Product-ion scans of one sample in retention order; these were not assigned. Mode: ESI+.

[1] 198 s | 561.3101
217.0175 100
367.2842 11
561.3040 25

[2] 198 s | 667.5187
309.2081 22
323.2252 51
327.2207 4
341.2387 9
383.2435 8
607.4954 43
625.4846 2
667.5149 100

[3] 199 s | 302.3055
57.0724 3
163.0756 10
203.1803 14
241.2386 9
267.1960 9
267.2282 9
285.2001 13
285.2926 21
302.3033 100

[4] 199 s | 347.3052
57.0745 19
117.0941 9
195.0375 19
254.2495 22
255.2531 4
287.2215 47
329.2957 100
347.3074 70

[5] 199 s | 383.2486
323.2269 100
341.2368 16
383.2534 21

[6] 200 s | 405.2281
59.0598 7
71.0889 2
151.1109 3
195.0370 2
217.0151 3
323.2223 33
327.2796 2
341.2266 6
345.2162 7
387.3201 4
405.2320 100

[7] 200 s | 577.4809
232.9823 27
250.9899 7
265.2132 5
279.2319 4
293.0028 8
403.3615 5
405.3734 14
413.3425 4
419.3892 11
447.3449 6
449.3624 15
477.3978 6
517.2539 100
523.4374 4
535.2740 6
541.4564 14
559.4681 86
577.4781 86

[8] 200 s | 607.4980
59.0636 4
217.0150 4
323.2263 93
341.2371 20
547.2415 9
549.3593 5
607.4969 100

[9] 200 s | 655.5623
59.0623 12
526.1768 2
581.2422 4
582.2424 9
582.2659 5
597.4417 2
638.3122 38
655.5645 100

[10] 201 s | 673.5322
329.2429 100
367.2812 15
389.2646 10
613.5051 7
673.5372 54

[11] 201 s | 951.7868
323.2217 5
607.4964 11
667.5186 100
891.7572 7
891.7857 7
951.7841 18

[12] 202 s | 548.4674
81.0728 5
95.0877 5
109.0977 5
209.1534 11
215.1782 11
251.2011 34
279.2299 43
367.3419 5
383.2979 5
389.3507 5
401.3328 9
419.3241 4
488.2291 11
488.2440 14
495.4292 4
513.4296 22
513.4516 7
530.4897 4
531.3807 4
531.4377 100
531.4765 5
548.4668 46

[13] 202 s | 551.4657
59.0636 14
67.0578 8
119.0866 4
147.0686 7
195.0354 19
217.0208 16
218.0197 5
253.1052 6
265.2119 9
279.2313 9
323.2297 16
357.1854 8
401.3357 4
403.3570 8
413.3244 8
466.2532 9
471.3764 7
487.4512 11
491.2085 27
491.3163 14
491.3554 16
497.4323 35
515.4285 12
515.4498 37
533.4473 100
533.4799 12
549.6483 5
551.4599 94

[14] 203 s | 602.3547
81.0212 2
166.0232 2
192.1358 1
195.0336 1
217.0180 25
219.1762 3
220.1664 3
221.1752 16
248.1545 2
249.1796 2
250.1781 15
266.1726 7
294.1703 2
362.3012 4
384.1960 4
408.3098 27
482.2205 5
500.2403 3
542.2253 2
584.4709 4
600.5603 1
602.3514 100

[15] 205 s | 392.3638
59.0628 100
113.0609 6
149.0241 66
150.0269 30
234.2121 8
250.2058 6
271.9426 36
351.2972 7
351.3097 33
351.3219 7

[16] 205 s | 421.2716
59.0619 4
112.9997 40
169.0245 95
195.0295 25
256.9797 8
256.9982 17
269.9812 17
275.0148 11
310.0395 5
326.0388 21
403.3415 5
421.2712 100

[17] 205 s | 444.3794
59.0632 99
310.2136 5
324.2375 12
383.2529 4
409.3786 4
444.3806 100

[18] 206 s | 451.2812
59.0631 78
167.0665 18
195.0334 48
390.9768 54
416.3248 42
416.3860 56
432.9032 43
434.3711 100

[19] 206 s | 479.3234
59.0618 31
195.0389 5
309.2013 8
314.9799 9
443.2522 10
479.3167 100

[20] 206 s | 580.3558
116.9655 11
171.1158 4
195.0359 100
527.4759 5
562.4780 16
562.5115 23

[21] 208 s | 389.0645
116.9682 30
134.9780 5
195.0361 100
371.0554 22
389.0633 7

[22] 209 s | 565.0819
116.9688 6
195.0361 29
310.9956 10
329.0178 8
353.0470 5
371.0549 100
565.0864 8

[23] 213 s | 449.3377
59.0627 74
195.0352 6
255.0056 3
449.3383 100

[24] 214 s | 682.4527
59.0625 12
133.0629 1
191.1069 2
299.1345 1
553.3109 1
608.2843 1
608.3947 3
619.4276 4
619.4547 2
619.4705 1
620.4720 3
622.3824 1
622.4247 3
637.3270 17
637.3672 4
637.3777 3
644.4182 1
665.3365 4
665.4385 1
665.4567 1
665.4858 11
682.4526 100

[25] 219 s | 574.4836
277.2155 18
279.2331 16
473.3623 8
521.4301 6
539.4457 13
556.4401 6
557.4555 100
574.4781 73

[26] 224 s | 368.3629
59.0627 100
149.0229 5
368.3633 28

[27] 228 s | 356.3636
59.0628 100
161.1012 6
177.0901 4
232.9705 4
249.1828 12
339.3374 6
356.3614 45

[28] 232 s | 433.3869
59.0631 47
59.0690 7
116.9650 10
119.0832 5
195.0337 100
201.1613 13
223.0514 59
238.0834 21
238.9934 14
271.2076 30
279.1187 8
279.1287 23
314.9881 32
335.1756 14
356.2963 26
373.1587 44
377.1093 27
415.3557 65
416.2590 19
416.3526 9

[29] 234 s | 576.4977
279.2325 35
523.4475 6
541.4603 14
559.4695 100
576.4943 58

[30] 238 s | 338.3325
59.0625 10
68.0590 5
81.0732 4
101.0647 10
122.1125 7
195.0314 22
195.0427 11
206.2009 4
216.9448 9
256.2629 12
267.1946 5
279.1122 15
280.1008 52
303.2873 8
303.3071 42
321.1713 9
321.2083 8
321.2560 11
321.3089 100

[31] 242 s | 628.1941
207.0314 6
223.0632 24
266.9993 20
281.0501 22
297.0816 8
341.0201 17
355.0694 100
371.1013 99
429.0883 19
445.1195 27
593.1596 5
628.1937 54

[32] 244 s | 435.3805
59.0639 6
100.1156 14
165.0321 11
183.0440 20
195.0340 6
199.1507 3
229.0012 33
314.9835 18
314.9910 47
333.3210 6
374.9274 8
375.0017 24
379.1023 6
399.3566 4
417.3351 2
417.3747 52
417.3954 11
435.3765 100

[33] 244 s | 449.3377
59.0626 82
407.2566 4
414.3196 19
431.3521 6
449.3392 100

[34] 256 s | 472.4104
59.0630 34
153.1240 8
195.0361 12
328.0151 9
351.2714 2
352.2584 4
352.2668 5
365.0948 4
391.3902 3
409.4071 9
412.0357 2
412.3036 15
413.2710 35
414.2768 5
437.2378 4
437.3913 17
437.4149 2
455.2655 20
472.4117 100

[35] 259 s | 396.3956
57.0738 6
59.0632 32
71.0856 6
101.0598 12
113.1347 6
119.0728 7
149.0233 100
249.0787 11
261.1478 15
379.2130 45
379.3089 8
396.3940 14

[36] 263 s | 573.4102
59.0629 15
195.0360 9
237.0847 1
301.2128 2
556.4523 1
573.4122 100

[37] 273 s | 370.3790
59.0628 100
195.0368 4
227.1234 5
232.9838 7
293.0010 11
325.3247 14
327.9891 6
329.0149 9
335.2211 12
353.2540 7
353.3040 9
353.3206 5
353.3434 10
353.3606 5
370.3793 52

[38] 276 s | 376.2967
232.9864 1
256.9671 17
257.9733 5
337.8813 2
341.2803 6
341.3064 20
359.2998 6
372.2564 3
374.2786 13
376.2950 100

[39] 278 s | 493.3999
59.0637 48
195.0395 7
217.0295 8
239.0036 35
252.0493 2
308.1332 15
363.1659 10
364.1778 40
377.2987 20
392.2643 8
412.0924 3
420.2360 13
433.0365 31
433.0493 8
440.2884 19
476.2992 38
493.4011 100

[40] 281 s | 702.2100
147.0653 3
207.0305 7
223.0617 17
266.9971 15
281.0535 22
297.0871 11
315.0815 6
341.0191 31
355.0707 63
371.1004 66
429.0874 45
445.1181 42
519.1354 6
667.1711 14
702.2166 100

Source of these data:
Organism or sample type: Homo sapiens
Material: fasted plasma
Clinical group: healthy control
Method: positive mode QTOF
Title: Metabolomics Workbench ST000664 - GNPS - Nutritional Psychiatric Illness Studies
